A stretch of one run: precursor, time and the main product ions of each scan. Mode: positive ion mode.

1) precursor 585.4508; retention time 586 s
Mass:
179.0688; 181.0172; 193.0739; 250.8708; 250.9221; 262.9662; 281.2933; 293.1260; 309.9449; 333.3166; 376.2075; 445.1889; 489.5733; 529.3818; 558.0236; 582.7712; 582.9429; 585.4461
INTENSITY:
49; 74; 55; 70; 55; 55; 49; 63; 53; 80; 49; 49; 74; 80; 83; 53; 63; 999

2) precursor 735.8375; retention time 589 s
Mass:
173.0789; 231.2124; 251.0852; 274.1867; 334.1857; 338.2229; 393.2586; 400.2358; 410.2623; 453.2898; 554.3849; 567.1580; 666.4606; 732.5242; 733.6029; 733.9972; 734.1739; 735.8325
INTENSITY:
113; 94; 88; 128; 82; 94; 97; 91; 146; 97; 113; 119; 97; 140; 116; 85; 146; 999

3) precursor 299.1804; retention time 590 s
Mass:
90.9746; 133.0864; 184.0307; 202.0836; 240.2656; 253.1790; 262.0507; 283.1729; 297.1205; 299.1823
INTENSITY:
38; 63; 40; 51; 55; 38; 51; 38; 44; 999

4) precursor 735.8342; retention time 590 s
Mass:
101.0614; 123.1177; 173.0821; 175.1331; 180.0435; 256.1112; 407.2066; 415.2865; 482.3116; 544.8436; 619.4097; 732.2657; 733.3381; 733.5049; 733.5748; 733.8497; 734.0078; 735.8286
INTENSITY:
118; 86; 199; 81; 115; 89; 130; 101; 86; 81; 83; 86; 127; 242; 265; 138; 107; 999

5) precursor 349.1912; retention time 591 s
Mass:
98.9854; 133.0843; 177.0881; 196.0436; 307.2172; 347.1801
INTENSITY:
488; 577; 666; 377; 399; 999

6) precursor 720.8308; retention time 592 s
Mass:
147.0954; 159.1025; 225.1679; 297.9102; 313.2001; 317.1912; 380.2649; 410.2726; 411.3557; 512.3168; 666.4630; 674.9642; 675.2095; 718.5364; 718.9828; 719.1763; 719.2169; 720.8250
INTENSITY:
181; 147; 157; 142; 176; 142; 201; 157; 147; 152; 157; 255; 157; 225; 215; 147; 162; 999

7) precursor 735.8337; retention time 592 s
Mass:
81.0317; 151.0727; 178.9960; 215.1435; 215.1670; 216.9898; 255.2067; 323.1210; 429.0120; 451.2365; 511.3483; 512.8619; 516.8262; 613.4102; 721.4892; 733.5426; 734.0189; 735.8342
INTENSITY:
179; 179; 219; 173; 179; 191; 289; 231; 185; 173; 179; 289; 162; 173; 162; 491; 179; 999

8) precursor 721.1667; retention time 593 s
Mass:
118.0859; 175.1319; 261.1298; 305.8701; 332.2078; 344.9026; 380.2555; 382.2839; 402.2503; 635.4302; 663.5198; 685.4431; 717.2347; 717.4692; 719.1569; 719.3945; 719.4987; 721.1570
INTENSITY:
161; 146; 288; 151; 141; 177; 151; 141; 177; 222; 156; 172; 262; 146; 172; 141; 520; 999

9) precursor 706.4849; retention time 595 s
Mass:
129.0701; 157.1138; 166.1284; 178.9338; 180.1208; 190.9021; 195.8008; 233.1770; 267.1236; 268.8435; 281.1369; 476.3425; 619.4051; 672.7814; 686.7969; 702.9962; 703.4882; 706.4868
INTENSITY:
138; 124; 138; 175; 129; 253; 147; 180; 120; 124; 175; 170; 129; 133; 133; 198; 180; 999

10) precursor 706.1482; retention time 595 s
Mass:
123.0418; 147.1256; 203.0591; 217.1781; 234.1780; 325.2083; 359.2348; 359.7557; 492.3147; 521.0208; 542.1320; 616.9792; 634.4351; 692.4680; 702.1390; 703.4988; 704.0109; 706.1456
INTENSITY:
144; 114; 238; 88; 104; 163; 147; 101; 82; 104; 124; 88; 147; 88; 85; 108; 98; 999

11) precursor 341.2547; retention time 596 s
Mass:
138.0572; 237.1115; 243.0550; 279.1957; 280.8568; 296.2977; 303.0946; 339.1244
INTENSITY:
638; 999; 444; 555; 833; 500; 583; 916

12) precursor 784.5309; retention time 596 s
Mass:
234.8319; 279.7127; 285.8518; 445.0930; 515.8788; 741.1393; 778.5413; 780.5464; 781.1605; 781.2889; 781.7888; 782.0351; 782.2977; 782.5377; 782.6139; 782.7838; 782.8732; 784.5342
INTENSITY:
89; 97; 92; 92; 102; 92; 128; 100; 128; 112; 135; 153; 291; 485; 143; 245; 115; 999
